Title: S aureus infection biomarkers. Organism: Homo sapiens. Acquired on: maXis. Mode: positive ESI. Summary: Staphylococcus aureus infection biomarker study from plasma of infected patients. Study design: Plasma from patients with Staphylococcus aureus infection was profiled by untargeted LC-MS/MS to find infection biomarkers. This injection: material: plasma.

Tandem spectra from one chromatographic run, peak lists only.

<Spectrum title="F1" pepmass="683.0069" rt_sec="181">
<mass_to_charge>110.073 121.026 126.054 138.054 144.064 150.053 167.035 168.066 179.031 186.076 196.057 197.045 204.085 214.069 256.083 274.092 290.160 308.171 349.116 396.256 478.237 622.032</mass_to_charge>
<height>22 10 20 17 24 10 24 10 10 34 15 34 26 12 10 100 18 10 9 9 12 18</height>
</Spectrum>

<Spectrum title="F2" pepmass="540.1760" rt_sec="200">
<mass_to_charge>106.064 160.043 173.070 178.085 200.036 201.066 206.080 213.066 217.062 220.107 223.108 232.063 233.088 241.061 249.087 259.071 264.097 287.086 333.088 334.092 365.118 382.141</mass_to_charge>
<height>100 52 23 42 21 66 34 23 13 10 22 15 18 15 23 65 34 15 90 22 12 16</height>
</Spectrum>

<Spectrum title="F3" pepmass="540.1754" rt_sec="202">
<mass_to_charge>106.064 146.060 160.043 173.070 178.086 200.037 201.066 206.081 213.067 217.064 220.109 223.108 232.065 233.092 241.061 249.091 259.072 264.098 287.085 333.090 334.094 382.144</mass_to_charge>
<height>100 10 49 23 39 27 58 26 22 11 11 22 12 13 15 17 55 27 13 78 15 9</height>
</Spectrum>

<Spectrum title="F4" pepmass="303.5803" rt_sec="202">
<mass_to_charge>106.065 114.037 115.085 142.031 153.032 160.041 161.050 162.040 171.045 178.004 180.029 188.069 189.053 199.039 207.066 215.081 216.070 217.047 230.015 247.036 265.046 279.065</mass_to_charge>
<height>30 100 11 8 7 74 8 14 17 8 10 9 42 20 41 10 12 32 8 11 23 10</height>
</Spectrum>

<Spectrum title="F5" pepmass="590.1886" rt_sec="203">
<mass_to_charge>106.063 133.084 160.041 178.085 201.066 216.066 223.108 270.122 271.069 315.141 333.087 349.116 352.125 353.127 387.163 389.111 403.129 430.103 431.105 468.220 469.223 518.201</mass_to_charge>
<height>28 20 24 12 11 13 14 15 25 25 22 18 100 19 19 14 14 83 15 54 18 12</height>
</Spectrum>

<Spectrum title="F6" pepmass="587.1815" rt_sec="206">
<mass_to_charge>106.063 160.042 178.084 201.065 206.079 216.065 248.140 259.073 270.118 271.069 279.064 312.084 315.142 333.091 349.115 352.124 382.143 387.159 389.113 403.126 430.103 468.221</mass_to_charge>
<height>55 38 21 18 14 18 19 15 15 13 20 23 16 41 29 100 14 16 24 36 61 44</height>
</Spectrum>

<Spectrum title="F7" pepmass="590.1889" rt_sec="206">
<mass_to_charge>106.065 160.041 165.063 210.053 216.065 270.121 271.067 315.144 326.144 333.091 349.116 352.125 353.127 387.161 403.127 430.103 431.105 436.199 468.222 469.223 518.203 546.194</mass_to_charge>
<height>19 13 11 14 11 15 23 18 8 15 10 100 17 18 9 93 14 9 57 14 10 9</height>
</Spectrum>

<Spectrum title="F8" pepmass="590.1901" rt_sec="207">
<mass_to_charge>106.065 160.043 165.064 199.049 270.123 271.071 279.068 298.110 315.143 326.149 333.090 349.119 352.129 353.129 387.164 430.107 431.113 432.108 436.200 468.224 469.226 518.208</mass_to_charge>
<height>11 7 7 12 18 18 7 8 26 8 8 11 100 16 26 90 17 8 12 54 12 8</height>
</Spectrum>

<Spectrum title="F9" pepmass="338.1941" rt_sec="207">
<mass_to_charge>87.046 99.091 133.083 145.001 161.063 163.027 174.067 181.043 189.041 193.035 207.053 208.051 218.101 225.066 230.069 233.070 251.079 252.082 259.076 277.094 303.111 321.116</mass_to_charge>
<height>13 14 13 16 13 39 23 49 59 13 100 13 17 15 14 59 90 13 15 98 28 24</height>
</Spectrum>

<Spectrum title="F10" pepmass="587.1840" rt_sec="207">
<mass_to_charge>106.065 201.061 210.054 216.067 248.141 271.067 284.089 312.088 315.144 326.148 333.093 349.121 352.129 382.141 387.164 389.119 403.135 407.135 430.103 436.202 468.223 546.196</mass_to_charge>
<height>37 21 14 18 17 21 18 14 37 20 28 27 100 19 39 18 20 15 99 16 70 14</height>
</Spectrum>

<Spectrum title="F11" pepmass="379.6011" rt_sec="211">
<mass_to_charge>106.064 114.036 115.050 118.063 120.010 122.026 132.044 143.081 144.085 146.061 151.983 160.042 161.069 173.068 189.066 201.062 207.054 241.030 259.075 274.064 320.066 336.060</mass_to_charge>
<height>5 28 13 7 7 9 15 100 7 6 15 46 8 6 8 7 6 8 5 11 5 5</height>
</Spectrum>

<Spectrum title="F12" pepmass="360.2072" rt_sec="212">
<mass_to_charge>99.048 133.084 159.050 159.075 163.020 181.039 189.042 196.078 203.065 207.054 208.056 218.099 221.081 233.074 240.115 251.081 277.100 278.097 295.103 303.105 321.121 337.167</mass_to_charge>
<height>12 23 16 100 14 12 24 12 76 76 12 17 11 50 17 75 61 12 14 16 30 18</height>
</Spectrum>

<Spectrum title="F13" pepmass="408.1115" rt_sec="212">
<mass_to_charge>114.036 115.050 122.027 132.045 143.081 144.085 160.043 161.044 161.070 173.070 177.033 178.000 179.046 201.065 207.077 213.064 235.023 274.068 298.055 333.095 336.060 338.080</mass_to_charge>
<height>21 19 11 12 100 6 36 5 6 6 23 6 6 8 6 9 7 10 8 5 6 6</height>
</Spectrum>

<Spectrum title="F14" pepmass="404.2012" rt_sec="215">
<mass_to_charge>99.044 99.090 129.022 133.086 181.039 207.052 217.104 233.069 259.116 278.112 287.146 303.131 305.155 331.182 332.174 347.140 347.172 349.184 375.196 391.199 401.690 404.205</mass_to_charge>
<height>52 34 30 32 44 40 29 71 35 34 41 38 55 46 26 44 41 82 27 54 29 100</height>
</Spectrum>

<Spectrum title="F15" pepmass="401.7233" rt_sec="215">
<mass_to_charge>99.045 115.962 133.974 145.011 174.074 181.036 189.039 207.043 207.059 233.070 251.080 277.096 287.149 303.142 305.150 331.170 347.167 349.184 361.115 375.195 391.200 393.215</mass_to_charge>
<height>54 38 26 20 23 20 31 24 23 46 100 81 51 20 29 32 60 37 26 52 22 40</height>
</Spectrum>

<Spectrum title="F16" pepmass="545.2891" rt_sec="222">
<mass_to_charge>133.086 143.083 155.069 165.061 173.082 207.054 217.103 251.080 261.129 277.097 305.155 306.161 349.178 393.207 437.217 438.236 481.259 503.254 542.273 542.776 543.278 545.281</mass_to_charge>
<height>33 39 20 44 37 20 60 26 35 24 61 21 52 66 24 18 26 21 85 87 44 100</height>
</Spectrum>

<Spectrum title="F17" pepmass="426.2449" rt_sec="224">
<mass_to_charge>104.050 114.038 132.081 133.086 160.044 175.097 177.113 182.027 187.024 207.054 217.046 221.142 226.064 233.069 243.041 251.081 277.092 300.059 303.103 321.139 392.096 403.220</mass_to_charge>
<height>19 26 26 38 84 20 70 21 18 100 17 14 20 47 21 73 65 16 15 20 14 19</height>
</Spectrum>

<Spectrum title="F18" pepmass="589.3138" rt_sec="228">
<mass_to_charge>111.044 133.085 137.058 199.099 217.104 243.122 251.078 261.128 305.159 331.173 349.182 393.206 394.211 437.233 481.260 564.289 565.290 586.305 586.805 587.307 587.804 589.312</mass_to_charge>
<height>3 13 4 3 10 4 4 7 10 3 11 13 4 11 7 4 4 31 35 14 4 100</height>
</Spectrum>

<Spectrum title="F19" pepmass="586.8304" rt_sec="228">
<mass_to_charge>89.056 111.044 133.083 155.068 173.078 177.112 199.093 217.105 243.123 251.085 261.129 277.096 287.147 305.156 331.173 349.182 375.202 393.209 437.238 438.238 481.260 564.290</mass_to_charge>
<height>27 17 47 21 25 25 18 45 21 15 59 25 19 54 18 80 20 100 85 18 46 25</height>
</Spectrum>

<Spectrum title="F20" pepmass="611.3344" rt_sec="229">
<mass_to_charge>89.059 133.086 137.058 177.111 199.095 217.103 243.122 261.130 305.157 349.183 375.199 393.206 394.211 437.236 438.239 481.262 521.254 586.308 608.316 608.816 609.319 609.823</mass_to_charge>
<height>12 36 7 12 8 12 7 20 24 23 7 33 7 21 7 18 8 9 72 100 47 14</height>
</Spectrum>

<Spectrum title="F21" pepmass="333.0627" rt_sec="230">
<mass_to_charge>160.046 197.061 197.083 198.080 199.089 209.105 212.095 213.063 213.102 214.102 226.074 227.082 227.122 229.099 240.087 241.097 242.103 255.113 256.124 283.105 284.113 333.059</mass_to_charge>
<height>7 6 7 12 10 6 23 12 35 9 41 9 12 14 23 100 25 22 7 33 6 7</height>
</Spectrum>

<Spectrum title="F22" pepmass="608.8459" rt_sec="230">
<mass_to_charge>89.059 111.043 133.084 155.069 173.076 177.111 199.097 217.104 251.077 261.130 287.149 305.157 331.175 349.182 393.208 437.234 477.230 481.261 525.283 565.289 586.302 586.805</mass_to_charge>
<height>19 23 100 23 16 27 22 48 15 63 18 68 20 69 81 67 15 43 23 20 36 18</height>
</Spectrum>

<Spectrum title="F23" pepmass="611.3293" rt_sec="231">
<mass_to_charge>89.058 111.045 133.085 143.080 160.041 177.110 217.104 261.130 287.151 305.157 333.088 349.180 376.097 393.210 437.235 481.262 525.288 608.313 608.818 609.318 609.822 611.324</mass_to_charge>
<height>5 4 16 8 9 5 6 7 3 9 6 9 4 13 13 9 4 27 27 16 5 100</height>
</Spectrum>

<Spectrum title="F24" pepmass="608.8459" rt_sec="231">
<mass_to_charge>133.085 137.058 143.081 155.070 160.042 173.077 177.113 199.095 201.066 217.104 243.122 261.131 291.097 305.157 333.091 349.182 376.098 393.209 437.236 481.261 525.286 586.303</mass_to_charge>
<height>89 19 84 27 56 25 31 20 21 29 29 44 19 69 46 71 27 100 99 63 33 20</height>
</Spectrum>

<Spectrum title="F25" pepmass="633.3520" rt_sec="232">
<mass_to_charge>89.058 111.043 133.086 155.070 177.112 217.104 243.122 261.130 305.157 349.183 375.201 393.210 437.236 481.261 525.288 608.316 608.821 609.316 630.331 630.832 631.334 631.833</mass_to_charge>
<height>8 8 25 7 15 13 8 14 17 18 6 21 27 18 8 8 8 8 81 100 42 11</height>
</Spectrum>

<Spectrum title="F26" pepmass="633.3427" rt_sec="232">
<mass_to_charge>89.058 133.086 155.070 177.111 199.095 217.104 261.131 287.147 305.158 349.182 393.208 394.209 437.235 481.263 525.286 608.317 609.317 630.330 630.832 631.334 631.837 633.338</mass_to_charge>
<height>2 7 2 2 2 3 4 2 5 5 5 2 8 5 3 2 2 20 25 11 4 100</height>
</Spectrum>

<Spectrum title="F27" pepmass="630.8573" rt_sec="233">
<mass_to_charge>89.060 95.049 111.042 133.085 155.069 177.111 199.097 217.104 243.123 261.131 287.147 305.155 349.183 393.208 437.235 438.241 481.262 482.265 521.256 525.288 608.318 608.818</mass_to_charge>
<height>24 20 24 100 21 36 20 36 28 52 27 64 78 80 92 18 83 21 20 35 29 19</height>
</Spectrum>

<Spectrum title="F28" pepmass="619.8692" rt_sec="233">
<mass_to_charge>133.086 177.111 217.105 261.130 289.943 305.156 331.953 349.181 351.959 353.958 393.207 393.969 413.976 415.972 437.238 455.987 475.991 477.990 481.261 540.006 541.008 558.016</mass_to_charge>
<height>13 7 5 6 6 8 9 9 8 4 9 18 10 12 10 19 16 33 6 100 7 32</height>
</Spectrum>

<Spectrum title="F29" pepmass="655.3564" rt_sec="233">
<mass_to_charge>89.059 111.044 133.085 155.069 177.111 217.104 243.119 261.131 287.149 305.158 331.173 349.182 393.208 437.233 438.239 481.264 525.286 652.342 652.843 653.347 653.852 655.350</mass_to_charge>
<height>11 6 29 5 12 7 7 10 5 20 5 12 14 16 5 13 10 21 20 13 6 100</height>
</Spectrum>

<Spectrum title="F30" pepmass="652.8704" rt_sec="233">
<mass_to_charge>89.056 133.085 137.059 155.069 173.078 175.097 177.112 195.121 199.095 217.106 261.132 287.149 305.159 331.174 349.183 375.203 393.210 419.228 437.237 463.258 481.262 525.292</mass_to_charge>
<height>21 100 16 22 16 15 56 21 28 21 36 26 41 20 52 17 64 20 79 17 54 25</height>
</Spectrum>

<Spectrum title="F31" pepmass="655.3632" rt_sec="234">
<mass_to_charge>89.059 133.085 155.070 177.112 199.095 217.104 243.123 261.130 287.150 305.157 331.171 349.182 393.209 394.215 437.233 481.262 525.288 630.838 652.344 652.845 653.346 653.845</mass_to_charge>
<height>12 39 8 14 7 12 10 13 9 17 8 18 21 8 23 17 11 7 93 100 59 16</height>
</Spectrum>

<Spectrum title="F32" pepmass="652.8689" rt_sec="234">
<mass_to_charge>89.060 111.044 133.085 155.070 177.112 217.105 239.149 243.123 261.131 283.173 287.147 305.157 331.177 349.184 375.201 393.209 419.229 437.238 481.262 525.290 630.334 630.827</mass_to_charge>
<height>23 23 100 24 43 28 19 26 52 14 27 52 19 53 16 65 17 74 62 33 26 18</height>
</Spectrum>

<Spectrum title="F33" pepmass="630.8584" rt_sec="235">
<mass_to_charge>89.055 111.043 113.059 133.084 137.059 155.069 175.095 177.110 195.123 199.094 217.108 239.150 243.122 283.175 287.147 331.175 349.183 375.197 393.207 437.230 481.258 525.281</mass_to_charge>
<height>26 26 11 100 24 29 11 38 15 28 12 14 21 13 15 12 20 14 21 18 30 15</height>
</Spectrum>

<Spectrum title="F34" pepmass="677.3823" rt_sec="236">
<mass_to_charge>89.059 111.042 133.085 155.070 177.111 217.103 243.120 261.129 305.156 331.171 349.180 375.199 393.208 419.227 437.234 481.258 525.284 652.336 674.355 674.858 675.359 675.865</mass_to_charge>
<height>20 18 84 17 41 16 17 26 33 14 30 14 40 19 42 26 26 18 79 100 58 21</height>
</Spectrum>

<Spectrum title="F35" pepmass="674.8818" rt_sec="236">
<mass_to_charge>89.059 111.043 133.084 155.070 177.112 199.096 217.103 239.148 243.122 261.130 287.147 305.155 331.173 349.181 375.200 393.208 419.223 437.233 481.260 525.286 652.341 653.336</mass_to_charge>
<height>21 19 100 20 41 17 22 15 24 36 18 44 15 40 15 54 16 66 59 31 16 16</height>
</Spectrum>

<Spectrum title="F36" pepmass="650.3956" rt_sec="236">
<mass_to_charge>133.084 134.087 155.068 173.076 177.111 195.119 217.105 239.147 243.124 261.129 283.173 305.156 306.158 349.180 393.208 419.224 437.233 481.261 482.262 503.243 525.281 569.316</mass_to_charge>
<height>77 18 19 16 33 18 45 20 24 53 20 48 19 47 71 19 93 100 19 19 64 38</height>
</Spectrum>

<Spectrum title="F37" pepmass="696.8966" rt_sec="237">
<mass_to_charge>89.060 133.085 155.070 177.111 199.095 217.103 243.119 261.130 283.172 287.146 305.155 349.182 375.197 393.209 419.227 437.233 438.241 481.258 482.264 525.285 526.288 569.312</mass_to_charge>
<height>17 100 13 49 14 26 24 35 14 19 45 46 17 66 17 63 14 56 16 50 15 28</height>
</Spectrum>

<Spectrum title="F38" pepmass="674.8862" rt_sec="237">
<mass_to_charge>89.059 111.043 133.084 155.069 175.096 177.111 199.095 217.103 243.122 261.129 287.147 305.156 331.174 349.181 375.202 393.206 437.234 481.261 482.265 525.287 569.313 652.342</mass_to_charge>
<height>26 19 100 17 14 42 18 26 18 32 18 51 14 43 14 55 69 62 14 48 25 16</height>
</Spectrum>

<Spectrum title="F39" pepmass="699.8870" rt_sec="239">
<mass_to_charge>89.059 133.085 155.070 177.111 243.123 261.130 287.150 305.157 349.183 393.208 437.234 481.262 482.267 525.287 526.289 569.312 696.371 696.872 697.373 697.874 698.372 699.880</mass_to_charge>
<height>3 11 2 4 2 4 2 4 5 4 8 7 2 5 1 3 14 19 13 5 3 100</height>
</Spectrum>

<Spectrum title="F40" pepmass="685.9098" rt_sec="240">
<mass_to_charge>89.057 111.044 133.085 137.059 155.070 177.111 199.098 217.105 239.155 243.125 261.130 287.149 305.155 349.184 375.199 393.209 437.236 463.252 481.261 482.265 525.290 569.311</mass_to_charge>
<height>18 18 100 14 19 36 17 15 12 17 30 14 26 30 12 42 37 11 44 13 30 13</height>
</Spectrum>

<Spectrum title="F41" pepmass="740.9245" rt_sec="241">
<mass_to_charge>89.059 133.085 155.069 177.111 199.095 239.151 243.122 261.131 283.173 287.148 305.156 349.181 375.202 393.209 419.226 437.237 463.255 481.262 482.268 525.286 526.289 569.316</mass_to_charge>
<height>23 100 12 55 12 14 15 17 15 16 23 36 12 32 12 33 13 43 14 35 12 21</height>
</Spectrum>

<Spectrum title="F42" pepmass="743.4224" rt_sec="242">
<mass_to_charge>89.059 133.085 177.111 199.095 217.105 261.130 287.150 305.156 331.175 349.182 393.209 437.237 481.262 482.267 525.290 526.292 569.318 718.382 740.396 740.897 741.398 741.900</mass_to_charge>
<height>13 64 23 9 8 13 9 13 9 19 21 19 27 8 22 8 16 9 100 81 55 16</height>
</Spectrum>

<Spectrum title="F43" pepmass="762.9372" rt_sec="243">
<mass_to_charge>89.059 133.085 155.070 177.111 217.105 221.137 243.121 261.132 287.148 305.153 331.176 349.184 375.199 393.209 419.227 437.236 481.262 482.266 525.288 526.298 569.312 613.343</mass_to_charge>
<height>22 100 13 59 11 13 13 18 17 27 15 32 13 42 11 41 41 11 45 12 29 13</height>
</Spectrum>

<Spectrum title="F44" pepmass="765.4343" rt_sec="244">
<mass_to_charge>89.059 133.085 177.111 199.096 243.122 261.133 287.149 305.156 349.184 375.199 393.206 437.235 438.238 481.260 482.264 525.287 569.314 613.341 762.408 762.909 763.413 763.911</mass_to_charge>
<height>15 55 24 8 8 12 10 20 26 11 23 26 8 26 10 32 24 12 100 78 57 18</height>
</Spectrum>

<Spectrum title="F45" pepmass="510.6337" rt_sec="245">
<mass_to_charge>89.059 111.043 113.058 133.087 134.086 137.060 173.078 177.111 199.093 207.055 217.102 233.071 243.121 251.077 261.134 277.097 305.157 349.181 393.207 437.235 481.261 482.259</mass_to_charge>
<height>44 25 14 100 11 22 13 17 16 20 15 15 13 20 16 30 16 16 25 33 40 19</height>
</Spectrum>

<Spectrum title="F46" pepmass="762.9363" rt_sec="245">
<mass_to_charge>89.059 133.085 155.069 175.095 177.112 199.095 217.104 243.124 261.131 283.174 287.148 305.157 331.175 349.183 393.212 437.235 481.261 525.287 526.288 569.315 570.315 613.341</mass_to_charge>
<height>26 100 14 11 49 14 12 12 19 12 15 26 15 32 32 39 45 44 13 33 11 21</height>
</Spectrum>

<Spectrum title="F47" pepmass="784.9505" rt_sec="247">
<mass_to_charge>89.059 133.085 155.071 177.111 199.098 221.139 261.133 283.175 287.147 305.156 331.175 349.184 375.199 393.210 437.234 481.261 482.263 525.288 526.289 569.314 613.341 657.366</mass_to_charge>
<height>22 100 13 55 12 17 15 12 16 29 13 28 12 40 36 46 14 57 15 50 31 13</height>
</Spectrum>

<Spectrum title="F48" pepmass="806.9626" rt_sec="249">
<mass_to_charge>89.058 131.069 133.085 175.094 177.112 221.135 261.129 283.176 287.149 305.156 331.173 349.181 393.207 419.229 437.234 481.259 525.286 526.296 569.315 570.317 613.339 657.367</mass_to_charge>
<height>14 10 100 12 44 11 19 11 13 22 11 25 34 10 45 40 49 13 40 12 23 14</height>
</Spectrum>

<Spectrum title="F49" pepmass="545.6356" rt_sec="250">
<mass_to_charge>89.057 111.042 133.085 143.081 155.069 177.111 233.070 251.080 261.131 277.095 287.150 305.155 321.120 349.182 393.211 437.235 438.241 479.251 481.261 482.257 525.285 526.284</mass_to_charge>
<height>22 28 60 12 17 43 11 21 29 29 17 26 12 49 47 92 15 11 100 17 78 19</height>
</Spectrum>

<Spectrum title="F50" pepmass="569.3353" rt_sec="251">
<mass_to_charge>89.059 106.064 111.043 133.084 137.058 155.071 177.111 199.096 207.053 239.145 251.079 261.136 277.095 287.147 321.122 333.090 349.178 393.211 419.227 437.235 481.260 525.286</mass_to_charge>
<height>34 16 20 100 17 17 47 11 16 15 12 12 17 15 11 23 14 15 11 32 43 37</height>
</Spectrum>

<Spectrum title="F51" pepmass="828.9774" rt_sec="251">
<mass_to_charge>89.059 133.085 155.071 175.096 177.112 221.136 243.123 261.130 283.177 305.155 349.180 393.210 415.256 419.228 437.236 481.261 525.290 526.289 569.317 570.319 613.336 657.367</mass_to_charge>
<height>23 100 12 12 34 10 9 14 11 13 16 22 9 9 29 25 42 9 35 10 23 15</height>
</Spectrum>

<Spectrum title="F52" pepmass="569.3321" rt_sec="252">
<mass_to_charge>89.057 133.085 137.059 143.080 160.043 162.055 165.063 171.061 177.110 199.040 201.065 217.048 296.074 312.089 333.093 338.064 341.115 352.126 358.075 430.104 437.232 481.263</mass_to_charge>
<height>20 60 21 70 76 26 73 22 30 24 26 24 28 24 32 32 32 100 26 85 24 24</height>
</Spectrum>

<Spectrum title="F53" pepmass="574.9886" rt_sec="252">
<mass_to_charge>133.085 143.082 165.062 177.112 261.132 271.067 277.099 298.081 305.159 349.187 352.125 353.130 393.209 430.104 431.106 432.107 437.235 481.260 482.262 525.286 526.289 569.314</mass_to_charge>
<height>29 13 83 12 10 13 11 11 11 16 100 31 21 72 26 13 25 36 11 27 15 23</height>
</Spectrum>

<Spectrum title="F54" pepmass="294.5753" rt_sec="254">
<mass_to_charge>114.038 115.049 118.061 130.063 143.080 144.080 146.058 160.039 162.038 172.006 173.072 178.087 181.026 190.017 199.039 207.063 217.050 218.052 219.048 226.040 235.059 246.049</mass_to_charge>
<height>17 9 4 8 32 3 4 8 5 7 3 4 12 6 46 8 100 14 3 12 9 4</height>
</Spectrum>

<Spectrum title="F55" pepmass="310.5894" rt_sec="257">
<mass_to_charge>106.071 114.036 116.998 118.063 130.046 153.033 160.042 168.998 181.029 183.047 189.052 198.058 199.039 207.066 215.084 217.049 218.051 235.059 240.070 242.046 243.052 260.059</mass_to_charge>
<height>4 29 4 4 6 6 38 5 12 10 15 4 52 18 8 100 4 8 5 6 5 8</height>
</Spectrum>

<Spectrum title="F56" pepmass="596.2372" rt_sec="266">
<mass_to_charge>106.065 115.086 144.065 158.079 159.076 160.042 172.096 178.087 189.124 200.037 201.066 206.082 215.104 216.105 223.108 259.072 320.161 321.160 333.091 334.096 365.119 382.142</mass_to_charge>
<height>100 12 11 9 14 27 20 30 18 9 27 20 64 8 23 20 26 9 60 13 9 11</height>
</Spectrum>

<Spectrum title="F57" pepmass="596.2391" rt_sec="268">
<mass_to_charge>106.064 158.082 159.076 160.042 172.096 173.069 178.085 189.123 192.101 200.038 201.066 201.084 206.080 215.102 217.064 223.106 259.072 287.080 306.144 320.160 333.089 334.094</mass_to_charge>
<height>100 12 11 29 14 10 13 11 12 11 33 28 17 46 11 12 23 11 11 16 53 16</height>
</Spectrum>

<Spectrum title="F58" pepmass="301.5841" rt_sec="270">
<mass_to_charge>95.083 99.980 100.054 100.074 109.068 128.071 129.074 135.005 139.016 142.065 142.086 143.086 168.985 171.082 188.094 202.970 215.059 233.071 244.184 254.216</mass_to_charge>
<height>6 6 7 39 6 100 18 6 6 7 72 18 6 6 31 6 7 16 6 14</height>
</Spectrum>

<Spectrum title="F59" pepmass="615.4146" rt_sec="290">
<mass_to_charge>158.969 183.067 201.079 217.076 219.091 220.100 235.077 237.100 238.105 255.103 260.116 327.185 345.194 347.192 361.187 363.205 364.208 365.207 371.191 381.215 386.218 386.323</mass_to_charge>
<height>1 11 9 1 26 3 3 100 10 5 2 9 9 2 4 80 8 4 2 4 2 1</height>
</Spectrum>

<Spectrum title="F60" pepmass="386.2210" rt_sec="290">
<mass_to_charge>119.084 152.066 183.068 190.979 201.080 202.080 219.089 220.090 235.054 235.084 237.100 238.103 242.105 243.104 255.110 258.079 260.117 261.118 278.129 279.125 315.162 343.158</mass_to_charge>
<height>3 2 11 2 4 3 21 3 3 8 100 12 3 3 5 8 5 6 2 15 2 4</height>
</Spectrum>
